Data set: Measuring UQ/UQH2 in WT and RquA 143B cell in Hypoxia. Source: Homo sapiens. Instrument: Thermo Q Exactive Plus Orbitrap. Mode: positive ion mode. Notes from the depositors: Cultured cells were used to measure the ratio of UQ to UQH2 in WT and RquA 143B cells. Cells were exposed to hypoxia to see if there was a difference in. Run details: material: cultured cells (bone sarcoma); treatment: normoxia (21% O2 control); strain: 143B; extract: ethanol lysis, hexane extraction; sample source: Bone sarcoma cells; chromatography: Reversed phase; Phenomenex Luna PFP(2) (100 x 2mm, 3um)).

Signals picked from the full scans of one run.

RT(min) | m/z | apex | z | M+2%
9.71 | 790.238 | 8.9e4 | - | -
9.71 | 825.060 | 6.2e4 | - | -
9.71 | 712.503 | 6.0e4 | - | -
9.71 | 660.499 | 4.0e4 | - | -
9.72 | 833.607 | 1.6e5 | - | -
9.72 | 885.455 | 1.4e5 | - | -
9.72 | 813.051 | 1.2e5 | 1 | -
9.72 | 929.548 | 1.2e5 | - | -
9.72 | 608.512 | 1.1e5 | - | -
9.72 | 779.433 | 1.1e5 | - | -
9.72 | 876.534 | 8.4e4 | - | -
9.72 | 639.574 | 8.0e4 | - | -
9.72 | 757.009 | 7.9e4 | - | -
9.72 | 878.682 | 7.1e4 | - | -
9.72 | 672.497 | 6.9e4 | - | -
9.72 | 709.554 | 5.8e4 | - | -
9.72 | 801.049 | 1.5e5 | - | -
9.72 | 786.014 | 1.4e5 | - | -
9.72 | 800.039 | 1.4e5 | - | -
9.72 | 812.042 | 1.4e5 | - | -
9.72 | 703.832 | 1.3e5 | - | -
9.72 | 777.649 | 1.2e5 | - | -
9.72 | 831.574 | 1.1e5 | 2 | -
9.72 | 711.512 | 1.1e5 | - | -
9.72 | 887.503 | 1.1e5 | - | -
9.72 | 876.672 | 9.3e4 | - | -
9.72 | 627.529 | 8.2e4 | - | -
9.72 | 749.999 | 6.4e4 | - | -
9.72 | 826.077 | 5.6e4 | - | -
9.72 | 817.071 | 1.5e5 | - | -
9.72 | 816.066 | 1.4e5 | - | -
9.72 | 655.566 | 1.2e5 | 1 | -
9.72 | 855.490 | 9.4e4 | - | -
9.72 | 890.673 | 9.4e4 | - | -
9.72 | 880.510 | 8.3e4 | - | -
9.72 | 881.505 | 8.1e4 | - | -
9.72 | 854.659 | 7.8e4 | - | -
9.72 | 748.025 | 7.5e4 | - | -
9.72 | 640.567 | 4.3e4 | - | -
9.72 | 600.595 | 3.9e4 | - | -
9.72 | 600.510 | 1.5e5 | - | -
9.72 | 889.518 | 1.5e5 | - | -
9.72 | 802.061 | 1.4e5 | - | -
9.72 | 820.059 | 1.2e5 | - | -
9.72 | 877.541 | 1.6e5 | 1 | -
9.72 | 791.013 | 1.6e5 | - | -
9.72 | 875.520 | 1.4e5 | - | -
9.72 | 873.486 | 1.4e5 | - | -
9.72 | 888.512 | 1.3e5 | - | -
9.72 | 903.523 | 1.3e5 | - | -
9.72 | 771.031 | 1.2e5 | - | -
9.72 | 874.505 | 1.2e5 | - | -
9.72 | 780.033 | 1.2e5 | - | -
9.72 | 809.063 | 1.2e5 | - | -
9.72 | 859.456 | 9.0e4 | - | -
9.72 | 815.071 | 7.6e4 | - | -
9.72 | 834.975 | 7.3e4 | - | -
9.72 | 829.973 | 5.3e4 | - | -
9.72 | 617.375 | 5.3e4 | 2 | -
9.73 | 811.069 | 1.5e5 | - | -
9.73 | 869.496 | 1.5e5 | 1 | -
9.73 | 732.037 | 1.5e5 | - | -
9.73 | 760.052 | 1.5e5 | - | -
9.73 | 772.998 | 1.3e5 | - | -
9.73 | 839.508 | 1.2e5 | - | -
9.73 | 868.505 | 1.0e5 | - | -
9.73 | 841.994 | 7.8e4 | - | -
9.73 | 826.466 | 7.7e4 | - | -
9.73 | 829.677 | 7.3e4 | - | -
9.73 | 688.496 | 5.4e4 | - | -
9.73 | 855.487 | 1.4e5 | - | -
9.73 | 866.681 | 1.3e5 | - | -
9.73 | 876.533 | 1.3e5 | - | -
9.73 | 800.051 | 1.3e5 | - | -
9.73 | 881.516 | 1.2e5 | 1 | -
9.73 | 860.480 | 1.2e5 | - | -
9.73 | 812.492 | 1.1e5 | - | -
9.73 | 747.033 | 1.1e5 | - | -
9.73 | 849.001 | 1.0e5 | 1 | 86
9.73 | 766.022 | 1.0e5 | - | -
9.73 | 843.980 | 1.0e5 | - | -
9.73 | 827.483 | 9.4e4 | - | -
9.73 | 877.023 | 6.8e4 | - | -
9.73 | 680.423 | 5.6e4 | 2 | -
9.73 | 845.494 | 1.3e5 | - | -
9.73 | 772.018 | 1.2e5 | - | -
9.73 | 739.519 | 1.1e5 | 2 | -
9.73 | 858.003 | 9.4e4 | - | -
9.73 | 856.000 | 9.0e4 | - | -
9.73 | 900.506 | 8.0e4 | - | -
9.73 | 828.496 | 1.3e5 | - | -
9.73 | 759.039 | 1.3e5 | - | -
9.73 | 737.552 | 1.2e5 | - | -
9.73 | 857.489 | 1.2e5 | - | -
9.73 | 843.995 | 1.1e5 | - | -
9.73 | 832.471 | 1.0e5 | 1 | -
9.73 | 871.485 | 1.0e5 | - | -
9.73 | 808.010 | 9.7e4 | - | -
9.73 | 869.010 | 9.2e4 | - | -
9.73 | 734.040 | 9.0e4 | - | -
